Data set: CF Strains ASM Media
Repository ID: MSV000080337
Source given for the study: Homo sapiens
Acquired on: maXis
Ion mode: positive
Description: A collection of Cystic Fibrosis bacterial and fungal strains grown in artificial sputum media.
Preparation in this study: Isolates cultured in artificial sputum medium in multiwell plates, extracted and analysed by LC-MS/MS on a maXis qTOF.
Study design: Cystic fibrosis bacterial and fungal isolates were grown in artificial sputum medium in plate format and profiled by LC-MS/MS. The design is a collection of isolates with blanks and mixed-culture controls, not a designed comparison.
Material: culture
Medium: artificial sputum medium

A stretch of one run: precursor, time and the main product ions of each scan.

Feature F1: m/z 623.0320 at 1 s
Ion m/z = 274.9334 291.9426 311.9441 329.9642 351.9637 393.9737 395.9693 413.9809 415.9742 455.9848 475.9905 476.9954 477.9902 494.0053 540.0075 541.0067 558.0186 623.0318
Abund = 0.230 0.116 0.097 0.087 0.114 0.211 0.094 0.119 0.192 0.134 0.211 0.102 0.372 0.102 0.874 0.119 0.351 1.000

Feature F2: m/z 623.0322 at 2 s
Ion m/z = 204.9746 289.9436 290.9252 291.9364 371.9601 373.9629 391.9764 393.9700 413.9783 415.9702 455.9843 475.9910 477.9869 478.9707 540.0052 558.0153 559.0172 623.0311
Abund = 0.077 0.079 0.077 0.068 0.066 0.088 0.078 0.131 0.171 0.132 0.155 0.329 0.556 0.105 1.000 0.180 0.106 0.936

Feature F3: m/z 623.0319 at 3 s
Ion m/z = 267.9442 289.9453 351.9603 352.9458 393.9698 394.9546 395.9717 413.9761 414.9629 415.9700 435.9955 455.9872 475.9934 477.9890 540.0045 541.0084 558.0198 623.0310
Abund = 0.062 0.089 0.095 0.069 0.126 0.065 0.063 0.095 0.079 0.112 0.068 0.207 0.190 0.371 0.920 0.107 0.343 1.000

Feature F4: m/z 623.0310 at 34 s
Ion m/z = 136.0637 245.9337 289.9318 331.9546 351.9598 393.9701 413.9822 415.9673 416.9567 455.9884 457.9839 475.9879 477.9869 494.0030 540.0040 541.0093 558.0129 623.0302
Abund = 0.094 0.118 0.105 0.148 0.133 0.307 0.340 0.194 0.107 0.180 0.104 0.237 0.558 0.154 0.890 0.202 0.376 1.000

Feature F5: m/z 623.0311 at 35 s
Ion m/z = 267.9440 269.9359 289.9398 331.9543 351.9591 393.9710 413.9734 415.9704 416.9704 455.9841 457.9842 475.9980 477.9888 478.9688 540.0064 541.0090 558.0141 623.0323
Abund = 0.077 0.094 0.128 0.254 0.089 0.268 0.184 0.230 0.090 0.153 0.117 0.269 0.484 0.079 1.000 0.092 0.130 0.805

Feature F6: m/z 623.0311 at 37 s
Ion m/z = 290.0083 310.9345 331.9539 333.9479 351.9595 391.9803 393.9722 415.9773 456.9863 457.9755 475.9946 477.9847 478.9874 539.1572 540.0046 541.0049 558.0142 623.0334
Abund = 0.131 0.095 0.180 0.118 0.173 0.091 0.229 0.132 0.093 0.085 0.198 0.220 0.152 0.097 0.773 0.134 0.393 1.000

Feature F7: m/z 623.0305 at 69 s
Ion m/z = 269.9427 329.9557 331.9518 336.9480 351.9597 353.9542 393.9689 413.9767 415.9690 455.9850 475.9956 477.9887 478.9804 540.0052 541.0078 558.0168 559.0087 623.0295
Abund = 0.082 0.092 0.222 0.101 0.192 0.099 0.214 0.295 0.191 0.207 0.319 0.306 0.116 1.000 0.138 0.295 0.101 0.963

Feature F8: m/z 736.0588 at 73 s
Ion m/z = 115.0345 149.0120 193.0412 428.2101 441.8170 464.8481 495.8464 512.7646 525.8696 532.8626 533.9323 537.9590 538.8770 563.2670 644.0119 645.0110 646.0095 669.9708
Abund = 0.245 0.108 0.132 0.106 0.132 0.089 0.106 0.098 0.104 0.147 0.089 0.085 0.117 0.111 1.000 0.317 0.091 0.098

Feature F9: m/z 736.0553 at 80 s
Ion m/z = 112.0752 115.0365 270.0791 309.0276 422.8381 525.8921 528.8822 543.9738 551.0578 573.7965 598.8457 598.8846 626.0038 644.0095 645.0111 646.7284 647.0115 693.2666
Abund = 0.121 0.170 0.093 0.106 0.073 0.123 0.073 0.130 0.075 0.134 0.084 0.095 0.070 1.000 0.192 0.097 0.084 0.139

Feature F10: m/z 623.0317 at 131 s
Ion m/z = 122.9921 289.9430 307.9594 331.9545 332.9355 351.9583 393.9661 413.9757 415.9706 455.9869 456.9840 457.9772 475.9918 477.9941 540.0047 558.0128 620.5697 623.0328
Abund = 0.096 0.217 0.075 0.098 0.102 0.125 0.146 0.110 0.160 0.325 0.094 0.094 0.140 0.182 1.000 0.460 0.074 0.989

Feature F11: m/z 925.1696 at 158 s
Ion m/z = 112.0496 126.0642 136.0605 158.0453 192.0783 207.0745 216.0829 290.0518 305.0391 425.0193 636.1131 711.9871 789.9832 814.2383 920.9451 922.0140 922.2029 923.0109
Abund = 0.065 0.055 0.097 0.069 0.056 0.054 0.092 0.063 0.059 0.056 0.134 0.052 0.069 0.075 0.062 1.000 0.058 0.249

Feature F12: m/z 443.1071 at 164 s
Ion m/z = 117.0731 127.0483 129.0965 135.0297 136.0620 136.0830 142.0936 152.0576 152.0852 153.0613 154.0626 158.9616 161.0637 197.1282 216.0882 310.1611 339.2101 402.1171
Abund = 0.150 0.131 0.127 0.160 0.507 0.141 0.158 1.000 0.224 0.187 0.129 0.123 0.133 0.164 0.303 0.129 0.150 0.127

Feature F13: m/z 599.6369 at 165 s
Ion m/z = 81.0335 112.0501 128.0720 136.0616 138.0565 152.0574 161.0580 168.0651 170.0805 188.0954 189.0906 192.0745 216.0868 218.0701 405.1473 421.1421 472.2477 527.0099
Abund = 0.194 0.471 0.385 1.000 0.404 0.390 0.215 0.282 0.543 0.663 0.271 0.224 0.801 0.175 0.189 0.247 0.182 0.185

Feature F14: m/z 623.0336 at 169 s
Ion m/z = 136.0613 189.0835 290.9223 291.9316 292.9187 331.9501 372.9667 373.9710 393.9727 413.9758 415.9738 455.9861 457.9806 475.9986 477.9869 540.0063 558.0194 623.0302
Abund = 0.120 0.100 0.093 0.096 0.093 0.199 0.085 0.111 0.239 0.117 0.221 0.141 0.086 0.196 0.433 0.591 0.227 1.000

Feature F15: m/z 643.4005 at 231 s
Ion m/z = 87.0997 187.1087 196.1102 226.1193 229.1156 268.1703 299.1755 328.1767 329.1545 342.2014 343.2042 399.0289 412.9628 413.2765 423.0172 441.2670 456.2849 554.3666
Abund = 0.126 0.117 0.116 0.125 0.116 0.246 0.117 0.116 0.128 1.000 0.142 0.121 0.130 0.550 0.117 0.404 0.119 0.119

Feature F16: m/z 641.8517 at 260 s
Ion m/z = 86.0964 133.0894 141.0526 149.0142 173.1282 213.1308 242.9966 247.1291 344.1958 352.2004 381.0729 403.8921 419.2360 438.0096 556.9149 567.3779 622.3032 624.9590
Abund = 0.763 0.855 0.921 0.790 0.987 0.763 1.000 0.829 0.776 0.895 0.816 0.908 0.776 0.829 0.869 0.842 0.855 0.947

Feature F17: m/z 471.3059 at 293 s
Ion m/z = 83.0752 95.0911 121.0992 123.1165 137.0050 145.0484 162.0790 164.9286 200.0215 202.1069 203.1118 284.1774 324.2166 331.1906 371.2153 372.2290 413.1815 471.3043
Abund = 0.154 0.154 0.154 0.637 0.156 0.218 0.162 0.167 0.196 1.000 0.252 0.313 0.326 0.417 0.613 0.233 0.178 0.685

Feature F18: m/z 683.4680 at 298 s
Ion m/z = 120.0816 175.0743 281.3300 289.1050 292.1414 333.1590 351.2134 353.2295 353.2866 354.2350 375.2072 390.2621 427.1744 470.9613 504.9073 514.9713 555.1146 622.0235
Abund = 0.095 0.105 0.098 0.098 0.105 0.097 0.207 1.000 0.088 0.326 0.090 0.085 0.092 0.104 0.105 0.098 0.093 0.307

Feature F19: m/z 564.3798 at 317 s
Ion m/z = 121.0704 176.0621 188.0715 209.0758 258.8170 261.0765 265.2752 288.2000 332.8363 335.8823 337.0965 339.2130 375.9948 405.3234 439.0335 450.2375 561.3490 564.3763
Abund = 0.370 0.428 0.428 0.384 0.406 0.362 0.319 0.449 0.485 0.399 0.399 0.312 0.355 0.413 0.333 0.442 0.348 1.000

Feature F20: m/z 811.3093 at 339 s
Ion m/z = 115.0343 179.1058 184.0774 219.1302 286.9764 330.8086 346.8304 363.1780 373.2018 409.1541 425.1340 425.2044 426.1329 427.1408 592.9783 632.8905 648.9084 685.1093
Abund = 0.114 0.124 0.149 0.116 0.149 0.114 0.112 0.132 0.104 0.102 1.000 0.126 0.232 0.232 0.102 0.112 0.110 0.114

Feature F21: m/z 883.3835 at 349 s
Ion m/z = 99.9552 130.9972 149.0264 278.8187 287.1113 305.0010 379.0193 414.9977 453.1856 453.3561 561.2347 565.1502 603.7588 650.9713 654.9892 678.2225 867.0371 871.1099
Abund = 0.157 0.189 0.154 0.186 0.177 0.169 0.137 0.169 1.000 0.134 0.142 0.142 0.137 0.160 0.134 0.174 0.140 0.160

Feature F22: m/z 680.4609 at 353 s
Ion m/z = 115.9678 131.0062 191.1179 207.1316 225.1237 227.1264 357.1870 358.9549 402.7303 405.8599 421.0858 437.1891 444.9764 454.0291 570.1891 590.2994 623.0223 680.4624
Abund = 0.140 0.140 0.130 0.130 0.112 0.119 0.160 0.119 0.162 0.119 0.149 0.121 0.124 0.151 0.153 0.160 0.117 1.000

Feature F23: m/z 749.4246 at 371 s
Ion m/z = 115.0344 129.0547 184.0760 198.8650 267.2672 415.2039 417.1673 437.1937 437.3073 438.1974 439.1979 450.8205 454.1567 514.2327 528.7451 636.1710 675.4922 746.4368
Abund = 0.092 0.071 0.069 0.065 0.076 0.063 0.065 1.000 0.086 0.393 0.115 0.071 0.071 0.062 0.073 0.078 0.073 0.067

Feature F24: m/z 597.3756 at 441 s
Ion m/z = 164.9846 176.9227 198.0778 268.7442 279.2302 293.2059 301.1414 317.1166 317.2086 319.2228 320.0651 320.2261 323.2845 351.1900 385.2714 393.1499 540.1409 595.3816
Abund = 0.096 0.089 0.069 0.101 0.096 0.072 0.194 0.080 0.174 1.000 0.074 0.193 0.085 0.069 0.088 0.069 0.073 0.406

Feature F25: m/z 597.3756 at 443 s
Ion m/z = 183.0782 184.0667 198.0080 209.0443 290.1303 301.1385 302.1505 305.0877 309.2091 317.2054 319.2256 320.2314 321.2151 324.8378 451.2085 465.2161 552.3507 595.3826
Abund = 0.193 0.164 0.158 0.190 0.152 0.646 0.167 0.138 0.138 0.259 1.000 0.170 0.132 0.144 0.167 0.170 0.155 0.744

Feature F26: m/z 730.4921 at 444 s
Ion m/z = 86.0953 87.0478 98.1055 109.1004 125.0039 163.1133 164.9872 184.0748 297.2465 301.1396 403.3009 429.2835 433.1141 437.2984 437.4605 549.1129 665.0390 727.4734
Abund = 0.122 0.122 0.114 0.126 0.149 0.114 0.175 1.000 0.134 0.104 0.110 0.120 0.118 0.116 0.118 0.104 0.108 0.114

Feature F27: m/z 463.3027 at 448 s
Ion m/z = 88.0428 99.0567 111.0419 149.0213 177.0550 202.1126 255.1109 256.7646 267.2698 315.1900 331.2169 338.1620 343.2409 375.2740 386.2861 414.3048 460.3745 463.2995
Abund = 0.228 0.179 0.349 0.205 0.186 0.160 0.215 0.134 0.134 0.134 0.143 0.169 0.173 0.186 0.176 0.231 0.176 1.000

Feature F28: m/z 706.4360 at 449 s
Ion m/z = 95.0871 98.9856 125.0009 184.0739 184.1139 185.1090 226.9377 363.1664 414.3093 427.3212 462.2850 512.2955 563.3554 605.5554 606.5548 653.4227 704.4277 706.4352
Abund = 0.049 0.053 0.043 1.000 0.040 0.052 0.038 0.039 0.044 0.048 0.039 0.038 0.040 0.054 0.042 0.040 0.042 0.430

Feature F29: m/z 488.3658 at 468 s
Ion m/z = 124.0502 142.9501 147.0817 161.9957 164.9230 245.1178 261.0671 264.1241 268.9336 294.0990 343.2305 372.1927 377.1678 419.1793 425.3186 430.2400 486.3878 488.3650
Abund = 0.165 0.213 0.174 0.283 0.287 0.244 0.239 0.270 0.222 0.196 0.204 0.230 0.226 0.200 0.270 0.183 0.213 1.000

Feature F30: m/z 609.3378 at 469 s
Ion m/z = 81.0692 109.1089 138.1288 153.1361 155.0608 207.1461 261.9898 311.2575 315.2048 323.2635 336.2180 344.2367 345.1114 349.2598 423.2592 425.3954 594.5773 609.3405
Abund = 0.127 0.099 0.099 0.129 0.139 0.097 0.099 0.119 0.095 0.105 0.097 0.099 0.117 0.103 0.101 0.101 0.095 1.000

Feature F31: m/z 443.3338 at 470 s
Ion m/z = 114.1195 166.1692 188.9928 198.1313 210.1295 283.2657 284.2631 300.2913 305.2200 311.3103 326.9734 340.3196 341.4066 382.3474 398.2993 426.6976 440.4141 443.3330
Abund = 0.093 0.093 0.104 0.079 0.099 0.072 0.134 0.137 0.088 0.093 0.072 0.102 0.078 0.113 0.079 0.072 0.072 1.000

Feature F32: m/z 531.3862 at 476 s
Ion m/z = 123.1173 127.0415 134.0177 136.0527 283.2643 295.0541 340.8740 346.9455 354.2930 399.2240 404.2042 411.2404 435.1774 452.0622 515.2654 524.9716 529.3394 531.3890
Abund = 0.133 0.163 0.101 0.103 0.136 0.103 0.111 0.161 0.136 0.123 0.108 0.126 0.108 0.111 0.116 0.108 0.111 1.000

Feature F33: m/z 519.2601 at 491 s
Ion m/z = 138.1310 162.0740 191.0354 213.0435 241.1594 252.1448 267.1628 291.1570 299.2135 309.1599 344.7048 363.1891 370.3423 412.8256 419.2416 451.1997 469.0438 519.2588
Abund = 0.151 0.114 0.134 0.105 0.107 0.134 0.118 0.109 0.116 0.107 0.118 0.116 0.120 0.107 0.118 0.118 0.107 1.000

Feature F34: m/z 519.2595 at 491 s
Ion m/z = 136.0594 156.9474 179.0683 200.9782 229.2161 242.2811 251.0442 264.2722 281.1432 351.1343 363.1662 365.1805 405.8516 421.2894 431.3119 442.4343 516.3253 519.2617
Abund = 0.038 0.039 0.045 0.047 0.052 0.039 0.047 0.047 0.040 0.039 0.043 0.047 0.053 0.041 0.050 0.048 0.051 1.000

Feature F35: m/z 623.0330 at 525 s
Ion m/z = 87.9944 254.9239 264.2685 265.2727 282.2787 311.0118 370.9586 393.9717 399.2236 415.9739 455.9890 457.9824 475.9940 477.9883 540.0045 541.0114 558.0165 623.0311
Abund = 0.144 0.207 0.347 0.217 0.293 0.136 0.140 0.138 0.123 0.142 0.179 0.161 0.187 0.355 0.685 0.190 0.258 1.000

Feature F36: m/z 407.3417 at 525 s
Ion m/z = 125.0218 149.0603 163.1565 169.1134 184.0741 185.0740 185.1199 223.0616 231.2463 248.2460 264.2678 265.2737 296.2467 309.1705 322.1384 368.9933 404.4436 407.3446
Abund = 0.124 0.110 0.133 0.105 0.732 0.122 0.124 0.110 0.129 0.112 0.462 0.137 0.137 0.124 0.110 0.137 0.127 1.000

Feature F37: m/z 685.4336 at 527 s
Ion m/z = 87.0459 89.0773 97.0981 107.0834 109.1046 125.0684 126.0619 137.0561 177.1108 184.0728 189.0815 265.1619 310.1604 353.2667 394.2071 417.2180 591.5155 685.4365
Abund = 0.166 0.103 0.085 0.088 0.088 0.081 0.106 0.091 0.084 0.246 0.082 0.090 0.084 0.157 0.090 0.090 0.087 1.000

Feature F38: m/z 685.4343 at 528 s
Ion m/z = 206.0544 215.1641 240.0709 249.1017 264.2721 300.1495 311.2816 322.1667 323.1844 325.3070 331.1737 344.7971 352.7377 363.2574 369.3163 401.2675 590.8743 685.4364
Abund = 0.105 0.105 0.117 0.107 0.133 0.119 0.133 0.119 0.121 0.111 0.115 0.121 0.109 0.101 0.103 0.103 0.115 1.000

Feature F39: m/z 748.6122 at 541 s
Ion m/z = 81.0763 89.0624 104.1114 112.0183 123.1160 138.0633 145.9532 151.1530 184.0725 185.0750 186.0841 259.1499 265.2366 337.2647 349.2373 577.5133 605.5464 745.5153
Abund = 0.089 0.087 0.070 0.067 0.084 0.069 0.070 0.067 1.000 0.122 0.074 0.070 0.075 0.072 0.068 0.101 0.107 0.077

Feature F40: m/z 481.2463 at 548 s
Ion m/z = 107.0833 184.8871 231.0767 235.2442 245.1204 248.9509 275.0842 326.2907 339.2749 365.2944 390.3640 403.0890 425.1894 426.1956 447.3945 479.2156 479.3412 481.2454
Abund = 0.129 0.114 0.098 0.127 0.109 0.105 0.138 0.136 0.127 0.125 0.127 0.116 0.206 0.125 0.127 0.120 0.107 1.000

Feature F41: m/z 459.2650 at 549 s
Ion m/z = 117.0750 124.9927 125.0994 160.0306 175.0137 184.0745 210.0368 211.0752 228.2121 291.0770 291.1297 305.2575 347.1389 348.1443 363.7878 403.2023 404.2114 457.3556
Abund = 0.131 0.149 0.116 0.114 0.250 0.129 0.149 0.147 0.125 1.000 0.114 0.147 0.339 0.252 0.129 0.322 0.158 0.123

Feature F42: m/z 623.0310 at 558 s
Ion m/z = 89.9895 157.0745 248.9785 252.2692 258.1042 264.2680 265.2679 287.9401 291.9375 355.9406 413.9786 415.9738 455.9886 475.9965 477.9937 540.0048 558.0151 623.0315
Abund = 0.107 0.135 0.102 0.280 0.110 0.822 0.166 0.102 0.127 0.126 0.163 0.185 0.223 0.144 0.234 0.699 0.239 1.000

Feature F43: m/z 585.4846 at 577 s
Ion m/z = 92.1101 115.0853 145.9963 154.0597 165.0867 244.1661 303.2346 305.2457 312.2994 313.2697 316.7131 357.1830 363.3254 460.2596 515.3322 552.5043 571.5947 585.4856
Abund = 0.156 0.151 0.136 0.153 0.151 0.123 0.221 0.208 0.158 0.171 0.118 0.148 0.143 0.121 0.131 0.181 0.148 1.000

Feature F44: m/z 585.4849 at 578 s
Ion m/z = 96.0783 107.0484 107.0834 123.1153 159.1091 235.1987 242.2937 272.1637 303.2220 307.1674 383.1907 429.1745 430.1613 514.2681 525.3217 526.2698 567.3825 585.4869
Abund = 0.066 0.069 0.079 0.073 0.071 0.078 0.071 0.105 0.170 0.075 0.063 0.095 0.062 0.066 0.061 0.072 0.071 1.000

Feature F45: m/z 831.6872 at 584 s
Ion m/z = 104.1051 184.0734 184.8871 185.0748 204.0871 208.0077 264.2676 283.0229 299.0567 356.0754 552.5010 556.2716 630.6039 648.6295 687.6274 689.6469 690.6411 829.6941
Abund = 0.057 1.000 0.051 0.192 0.053 0.053 0.148 0.074 0.054 0.051 0.065 0.051 0.053 0.063 0.053 0.059 0.093 0.078

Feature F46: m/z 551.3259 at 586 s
Ion m/z = 86.0675 138.0677 164.8848 197.0828 213.8566 237.0311 239.2397 264.2661 268.2605 305.2433 359.1728 385.2045 507.3664 514.6009 547.3898 549.4301 549.6199 551.3259
Abund = 0.084 0.070 0.101 0.065 0.072 0.082 0.068 0.346 0.077 0.074 0.068 0.066 0.072 0.073 0.072 0.088 0.069 1.000

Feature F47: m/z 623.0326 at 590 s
Ion m/z = 95.0909 264.2663 265.2667 267.9397 282.2785 289.9404 373.9649 413.9841 415.9686 455.9822 457.9858 475.9909 477.9910 478.0303 540.0052 558.0179 587.5876 623.0324
Abund = 0.117 0.955 0.121 0.092 0.167 0.092 0.108 0.101 0.096 0.269 0.134 0.142 0.198 0.091 0.645 0.139 0.108 1.000

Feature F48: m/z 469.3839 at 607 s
Ion m/z = 83.0849 111.1216 125.0972 175.9512 177.1186 178.1253 200.0634 226.0730 241.1315 247.8952 270.3204 342.2217 357.2695 373.1707 385.9036 413.3184 466.5313 469.3841
Abund = 0.145 0.168 0.095 0.116 0.088 0.118 0.102 0.098 0.107 0.154 0.086 0.104 0.118 0.154 0.098 0.118 0.091 1.000

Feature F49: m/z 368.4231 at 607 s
Ion m/z = 82.9465 123.1087 124.9994 147.0743 156.0970 184.0719 184.2121 197.0523 264.2788 306.2412 323.3272 324.3396 325.3320 366.7397 368.4255
Abund = 0.111 0.106 0.117 0.137 0.058 0.104 0.086 0.137 0.155 0.100 0.144 0.120 0.086 0.084 1.000

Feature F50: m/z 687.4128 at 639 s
Ion m/z = 87.0460 99.0984 123.1154 157.1270 183.0593 211.1216 249.1457 255.1525 281.9174 326.3154 358.2473 359.2752 399.3506 399.9388 481.2475 651.4021 685.3934 687.4130
Abund = 0.207 0.180 0.174 0.198 0.174 0.189 0.168 0.168 0.201 0.236 0.212 0.171 0.177 0.195 0.192 0.186 0.271 1.000

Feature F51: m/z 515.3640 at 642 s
Ion m/z = 231.1554 269.9970 289.1738 289.2233 290.1808 291.1806 318.7991 329.2339 336.8045 352.8123 358.3223 363.7955 367.1663 411.2720 469.3149 496.4297 513.4073 515.3577
Abund = 0.074 0.087 1.000 0.087 0.236 0.076 0.074 0.081 0.078 0.081 0.086 0.193 0.087 0.082 0.089 0.106 0.092 0.317

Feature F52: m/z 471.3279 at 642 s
Ion m/z = 107.0895 159.0013 215.1028 228.2361 239.0309 261.1471 292.3419 302.0984 323.3702 330.8084 353.1372 401.0405 411.1833 424.3470 427.2265 469.2977 469.3494 471.3268
Abund = 0.177 0.263 0.164 0.167 0.157 0.171 0.154 0.195 0.184 0.212 0.167 0.167 0.212 0.181 0.154 0.167 0.167 1.000

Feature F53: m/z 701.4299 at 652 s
Ion m/z = 99.0806 122.0678 179.9795 184.0734 185.0741 216.1422 229.1331 264.2688 264.3147 342.1963 351.2164 371.2376 423.2589 665.9369 682.5656 699.5611 699.6094 701.4293
Abund = 0.053 0.053 0.054 0.802 0.069 0.052 0.071 0.158 0.052 0.076 0.054 0.080 0.052 0.054 0.070 0.078 0.077 1.000

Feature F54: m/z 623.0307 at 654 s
Ion m/z = 135.1152 245.9369 264.2691 274.9486 282.2801 313.1775 428.3739 477.9851 493.3125 540.0087 553.3833 558.0138 607.6283 619.3641 619.4323 620.3776 621.4116 623.0355
Abund = 0.177 0.169 1.000 0.177 0.251 0.346 0.193 0.203 0.172 0.670 0.514 0.327 0.174 0.369 0.174 0.287 0.206 0.599

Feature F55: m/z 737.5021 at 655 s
Ion m/z = 99.0766 157.1270 164.0076 184.0738 185.0766 209.1046 252.2680 313.1785 399.2195 451.2505 507.3001 553.4228 567.3277 613.3698 616.5444 623.3871 679.4429 735.4552
Abund = 0.116 0.101 0.154 1.000 0.148 0.116 0.097 0.174 0.106 0.107 0.096 0.111 0.096 0.097 0.107 0.126 0.160 0.360

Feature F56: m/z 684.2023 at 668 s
Ion m/z = 147.0630 149.0450 207.0335 221.0850 222.0878 225.0419 239.0940 299.0619 341.0185 355.0691 356.0714 357.0681 359.0258 360.0287 361.0248 429.0857 430.0880 431.0866
Abund = 0.180 0.245 0.164 0.190 0.154 0.197 0.313 0.211 0.324 0.642 0.247 0.185 1.000 0.200 0.304 0.361 0.226 0.163

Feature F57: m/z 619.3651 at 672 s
Ion m/z = 125.0924 220.1194 250.2536 262.2525 264.2720 291.2306 310.2818 413.9964 491.3094 540.0064 576.9902 601.5115 604.5978 605.5991 615.4272 616.5798 617.5774 619.3669
Abund = 0.140 0.186 0.168 0.161 0.295 0.158 0.186 0.165 0.186 0.158 0.165 0.143 0.155 0.251 0.140 0.245 0.140 1.000

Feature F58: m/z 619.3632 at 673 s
Ion m/z = 207.1366 262.2458 263.2514 264.2652 265.2710 373.0391 393.9709 415.9644 455.9924 477.9860 501.4233 504.8656 539.9985 574.3555 616.5735 617.4031 617.5610 619.3628
Abund = 0.136 0.138 0.225 0.417 0.204 0.136 0.199 0.171 0.218 0.407 0.141 0.136 0.787 0.138 0.143 0.171 0.260 1.000

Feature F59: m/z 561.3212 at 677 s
Ion m/z = 145.0081 221.1117 299.2987 303.1905 309.3189 310.3109 327.3423 339.0951 364.2192 376.1635 457.2740 469.3010 514.3570 518.9630 559.3297 559.3786 559.5164 561.3250
Abund = 0.113 0.113 0.171 0.117 0.113 0.167 0.214 0.127 0.150 0.110 0.195 0.115 0.129 0.110 0.190 0.782 1.000 0.591

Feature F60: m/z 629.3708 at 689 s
Ion m/z = 115.0767 118.0965 146.9897 163.0927 182.9998 264.2720 317.2022 371.0076 387.1106 387.2436 433.0099 493.4615 495.9463 506.3280 529.6259 626.3301 626.4943 629.3734
Abund = 0.085 0.076 0.064 0.083 0.075 0.066 0.134 0.074 0.082 0.061 0.060 0.070 0.068 0.063 0.070 0.066 0.071 1.000
